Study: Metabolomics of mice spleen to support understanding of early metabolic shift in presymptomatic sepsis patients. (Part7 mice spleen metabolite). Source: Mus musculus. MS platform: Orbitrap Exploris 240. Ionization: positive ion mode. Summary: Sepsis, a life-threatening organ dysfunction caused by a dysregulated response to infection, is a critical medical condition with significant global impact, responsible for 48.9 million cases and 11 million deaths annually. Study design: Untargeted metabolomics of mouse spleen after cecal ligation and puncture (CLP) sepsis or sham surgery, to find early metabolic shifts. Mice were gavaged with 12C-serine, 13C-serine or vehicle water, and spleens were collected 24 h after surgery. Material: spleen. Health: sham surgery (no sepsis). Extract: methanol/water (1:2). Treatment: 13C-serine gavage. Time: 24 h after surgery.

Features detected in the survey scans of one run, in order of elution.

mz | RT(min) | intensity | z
548.346 | 9.42 | 1.6e6 | 1
397.271 | 9.42 | 9.8e5 | 1
271.190 | 9.42 | 4.3e5 | -
288.217 | 9.42 | 2.7e5 | -
293.173 | 9.42 | 2.6e5 | -
719.445 | 9.43 | 3.2e5 | 2
615.456 | 9.43 | 2.9e5 | -
376.342 | 9.44 | 1.9e6 | 1
341.305 | 9.44 | 1.8e6 | 1
697.432 | 9.44 | 4.4e5 | 2
344.226 | 9.44 | 3.4e5 | -
371.327 | 9.46 | 1.1e6 | 1
390.358 | 9.46 | 3.2e5 | 1
675.419 | 9.47 | 6.1e5 | 2
653.406 | 9.48 | 9.1e5 | 2
512.416 | 9.49 | 2.4e6 | 1
631.393 | 9.49 | 1.2e6 | 2
592.373 | 9.49 | 1.1e6 | 1
609.380 | 9.51 | 1.5e6 | 2
587.367 | 9.52 | 1.9e6 | 2
258.243 | 9.52 | 9.4e5 | 1
565.353 | 9.53 | 2.3e6 | 2
636.399 | 9.53 | 1.0e6 | 1
543.340 | 9.54 | 2.3e6 | 2
403.233 | 9.54 | 2.2e6 | 1
556.442 | 9.54 | 1.3e6 | 1
107.070 | 9.54 | 1.1e6 | -
425.215 | 9.54 | 9.6e5 | 1
329.160 | 9.54 | 7.5e5 | 1
572.437 | 9.54 | 2.9e5 | -
269.209 | 9.54 | 2.8e5 | -
528.411 | 9.55 | 3.3e5 | -
521.327 | 9.57 | 2.5e6 | 2
484.384 | 9.57 | 3.6e5 | -
499.314 | 9.58 | 2.1e6 | 2
291.253 | 9.58 | 1.4e6 | 1
494.324 | 9.58 | 1.3e6 | 1
680.425 | 9.58 | 8.0e5 | 1
600.468 | 9.58 | 5.6e5 | 1
396.332 | 9.58 | 5.0e5 | 1
308.279 | 9.58 | 5.0e5 | -
335.279 | 9.58 | 4.5e5 | -
440.358 | 9.58 | 4.2e5 | -
352.306 | 9.58 | 3.9e5 | -
284.331 | 9.59 | 6.4e5 | 1
477.301 | 9.60 | 1.7e6 | 2
936.568 | 9.60 | 4.7e5 | 1
892.542 | 9.61 | 7.2e5 | 1
330.337 | 9.61 | 5.2e5 | 1
325.199 | 9.62 | 1.9e6 | 1
285.206 | 9.62 | 1.3e6 | 1
455.288 | 9.62 | 9.8e5 | 2
724.451 | 9.62 | 3.9e5 | 1
341.172 | 9.62 | 2.6e5 | -
848.516 | 9.63 | 1.1e6 | 1
433.274 | 9.63 | 3.8e5 | 2
804.490 | 9.64 | 1.3e6 | 1
422.311 | 9.65 | 1.3e6 | 1
593.442 | 9.65 | 2.6e5 | -
88.084 | 9.66 | 1.7e6 | -
405.285 | 9.66 | 9.2e5 | 1
375.290 | 9.66 | 4.8e5 | 2
217.143 | 9.67 | 1.5e6 | 1
203.128 | 9.67 | 1.5e6 | 1
760.463 | 9.67 | 1.4e6 | 1
185.117 | 9.67 | 9.9e5 | 1
231.159 | 9.67 | 7.7e5 | 1
309.204 | 9.69 | 2.0e6 | 1
716.437 | 9.69 | 1.2e6 | 1
397.304 | 9.69 | 4.1e5 | 2
496.306 | 9.69 | 2.7e5 | -
672.411 | 9.70 | 9.5e5 | 1
628.384 | 9.72 | 8.3e5 | 1
318.264 | 9.73 | 4.6e5 | 1
584.358 | 9.74 | 5.2e5 | 1
372.347 | 9.74 | 4.3e5 | -
540.332 | 9.74 | 3.9e5 | 1
87.083 | 9.77 | 7.4e5 | -
87.077 | 9.77 | 2.5e5 | -
406.121 | 9.79 | 2.5e5 | -
227.201 | 9.82 | 2.8e5 | -
571.429 | 9.85 | 2.5e5 | 2
343.332 | 9.89 | 6.3e5 | 1
285.242 | 9.95 | 3.5e5 | -
568.340 | 9.97 | 1.4e6 | 1
463.131 | 9.98 | 1.2e6 | 1
480.157 | 9.98 | 3.3e5 | 1
371.101 | 9.98 | 3.1e5 | 1
445.120 | 9.98 | 2.9e5 | -
566.322 | 10.02 | 5.7e5 | 1
402.358 | 10.03 | 1.9e6 | 1
272.258 | 10.05 | 1.4e6 | 1
294.240 | 10.05 | 3.3e5 | -
353.230 | 10.06 | 3.7e5 | -
228.232 | 10.16 | 9.7e5 | 1
299.258 | 10.19 | 7.3e5 | 1
313.274 | 10.20 | 4.9e5 | 1
261.242 | 10.24 | 5.6e5 | 1
363.172 | 10.28 | 8.4e5 | 1
385.154 | 10.28 | 3.7e5 | -
283.263 | 10.29 | 3.7e5 | 1
544.340 | 10.34 | 9.3e5 | 1
520.339 | 10.40 | 4.3e5 | 1
364.342 | 10.45 | 5.2e5 | 1
471.236 | 10.45 | 4.9e5 | 1
444.299 | 10.45 | 3.6e5 | 1
449.254 | 10.45 | 2.9e5 | -
371.101 | 10.46 | 3.4e5 | 1
228.232 | 10.51 | 4.5e5 | 1
688.521 | 10.53 | 2.8e5 | -
644.494 | 10.55 | 3.8e5 | 1
600.468 | 10.57 | 4.8e5 | 1
488.325 | 10.60 | 8.2e5 | 1
408.368 | 10.60 | 6.8e5 | 1
379.238 | 10.60 | 4.6e5 | 1
515.263 | 10.60 | 3.3e5 | 1
493.281 | 10.60 | 3.0e5 | -
250.086 | 10.60 | 2.8e5 | -
512.416 | 10.63 | 6.1e5 | 1
303.253 | 10.64 | 8.7e5 | 1
285.242 | 10.64 | 7.7e5 | 1
172.133 | 10.64 | 7.7e5 | 1
194.115 | 10.64 | 6.4e5 | -
173.117 | 10.64 | 2.5e5 | -
325.235 | 10.65 | 2.0e6 | 1
452.395 | 10.72 | 8.0e5 | 1
532.351 | 10.72 | 7.1e5 | 1
705.437 | 10.73 | 2.9e5 | 2
683.424 | 10.75 | 3.7e5 | 2
661.411 | 10.78 | 4.7e5 | 2
639.398 | 10.80 | 6.1e5 | 2
556.442 | 10.80 | 5.4e5 | 1
368.425 | 10.80 | 3.2e5 | -
496.421 | 10.83 | 7.6e5 | 1
576.378 | 10.83 | 3.2e5 | 1
617.385 | 10.85 | 7.8e5 | 2
468.389 | 10.85 | 5.0e5 | 1
336.326 | 10.85 | 3.2e5 | 1
424.363 | 10.87 | 3.8e5 | -
595.371 | 10.88 | 8.8e5 | 2
573.359 | 10.90 | 1.0e6 | 2
661.312 | 10.90 | 3.1e5 | -
551.345 | 10.94 | 9.7e5 | 2
540.447 | 10.94 | 4.5e5 | 1
620.404 | 10.94 | 2.6e5 | 1
399.359 | 10.97 | 4.4e5 | 1
584.437 | 10.97 | 2.6e5 | -
529.332 | 10.98 | 9.0e5 | 2
683.294 | 10.99 | 6.2e5 | -
678.338 | 10.99 | 4.7e5 | -
732.547 | 10.99 | 4.0e5 | 1
507.319 | 11.01 | 6.7e5 | 2
688.521 | 11.02 | 5.0e5 | 1
255.232 | 11.02 | 4.0e5 | 1
253.214 | 11.03 | 6.9e5 | -
485.810 | 11.04 | 4.3e5 | 2
952.578 | 11.04 | 2.7e5 | 1
644.494 | 11.06 | 6.6e5 | 1
485.306 | 11.06 | 4.2e5 | 1
71.086 | 11.07 | 2.5e5 | -
660.308 | 11.08 | 8.9e5 | -
600.468 | 11.08 | 8.0e5 | 1
698.264 | 11.09 | 9.4e5 | -
908.552 | 11.09 | 3.4e5 | 1
496.340 | 11.09 | 2.6e5 | -
413.266 | 11.10 | 1.0e6 | 1
556.442 | 11.11 | 8.9e5 | 1
677.335 | 11.12 | 1.5e6 | -
864.526 | 11.12 | 4.1e5 | 1
512.416 | 11.14 | 1.1e6 | 1
468.390 | 11.17 | 1.2e6 | 1
820.500 | 11.17 | 4.6e5 | 1
275.258 | 11.18 | 1.9e6 | 1
292.285 | 11.19 | 3.1e5 | -
654.332 | 11.20 | 1.7e6 | 1
424.363 | 11.20 | 1.3e6 | 1
659.287 | 11.20 | 3.4e5 | -
699.267 | 11.20 | 3.1e5 | -
637.305 | 11.20 | 2.5e5 | 1
682.290 | 11.21 | 2.2e6 | -
380.337 | 11.21 | 9.3e5 | 1
363.310 | 11.21 | 6.1e5 | 1
776.473 | 11.21 | 4.5e5 | 1
319.284 | 11.22 | 9.7e5 | 1
336.311 | 11.23 | 6.5e5 | 1
269.247 | 11.27 | 3.6e5 | 1
732.447 | 11.27 | 3.4e5 | 1
688.421 | 11.30 | 3.2e5 | 1
644.394 | 11.32 | 2.7e5 | 1
746.562 | 11.41 | 2.9e5 | 1
702.536 | 11.45 | 4.1e5 | 1
658.510 | 11.47 | 6.1e5 | 1
614.484 | 11.50 | 7.3e5 | 1
553.408 | 11.51 | 5.5e5 | -
570.458 | 11.53 | 8.5e5 | 1
526.431 | 11.57 | 9.6e5 | 1
482.405 | 11.59 | 7.8e5 | -
371.363 | 11.63 | 3.0e5 | 1
438.379 | 11.64 | 6.2e5 | -
255.232 | 11.65 | 4.3e5 | 1
315.253 | 11.68 | 5.0e5 | 1
371.316 | 11.73 | 1.2e6 | 1
393.298 | 11.74 | 2.8e5 | 1
702.537 | 11.75 | 3.9e5 | 1
554.176 | 11.76 | 5.9e5 | 1
371.101 | 11.76 | 3.4e5 | 1
427.378 | 11.76 | 2.5e5 | 1
614.484 | 11.82 | 6.7e5 | 1
430.389 | 11.84 | 7.6e5 | 1
570.458 | 11.86 | 7.3e5 | -
527.435 | 11.90 | 2.5e5 | -
440.410 | 11.91 | 1.5e6 | 1
394.353 | 11.97 | 2.5e5 | -
300.290 | 11.98 | 4.1e5 | 1
598.452 | 12.03 | 2.6e5 | 1
554.429 | 12.10 | 2.7e5 | 1
510.400 | 12.14 | 2.8e5 | 1
278.245 | 12.19 | 8.7e5 | 1
614.484 | 12.22 | 2.5e5 | 1
570.458 | 12.27 | 2.6e5 | 1
526.431 | 12.31 | 2.7e5 | 1
482.405 | 12.37 | 2.7e5 | -
598.453 | 12.38 | 2.5e5 | 1
353.266 | 12.41 | 1.6e6 | 1
331.284 | 12.41 | 6.4e5 | 1
313.274 | 12.41 | 6.1e5 | 1
438.379 | 12.41 | 2.7e5 | -
479.371 | 12.42 | 3.3e5 | -
289.274 | 12.42 | 2.8e5 | -
87.077 | 12.43 | 2.7e5 | -
427.303 | 12.44 | 2.8e5 | -
87.082 | 12.58 | 4.8e5 | -
628.499 | 12.70 | 3.0e5 | 1
584.473 | 12.76 | 4.4e5 | 1
540.447 | 12.80 | 4.7e5 | 1
496.421 | 12.86 | 4.2e5 | 1
304.261 | 12.91 | 3.2e5 | -
282.279 | 12.92 | 1.1e6 | 1
452.395 | 12.92 | 3.4e5 | 1
362.327 | 13.00 | 1.0e6 | 1
239.237 | 13.00 | 8.5e5 | 1
379.262 | 13.00 | 3.6e5 | -
683.543 | 13.01 | 2.6e6 | 1
374.307 | 13.01 | 6.9e5 | 1
388.323 | 13.01 | 3.3e5 | 1
540.447 | 13.09 | 2.8e5 | 1
496.421 | 13.15 | 2.5e5 | -
584.473 | 13.26 | 2.5e5 | 1
540.447 | 13.28 | 2.8e5 | -
496.421 | 13.35 | 3.0e5 | -
87.083 | 13.39 | 5.8e5 | -
540.447 | 13.90 | 2.9e5 | 1
496.421 | 13.98 | 2.8e5 | 1
649.303 | 13.99 | 3.3e5 | -
452.395 | 14.04 | 2.7e5 | 1
654.259 | 14.05 | 5.7e5 | 1
303.289 | 14.06 | 2.7e5 | -
670.233 | 14.08 | 2.6e5 | -
628.195 | 14.91 | 3.0e5 | -
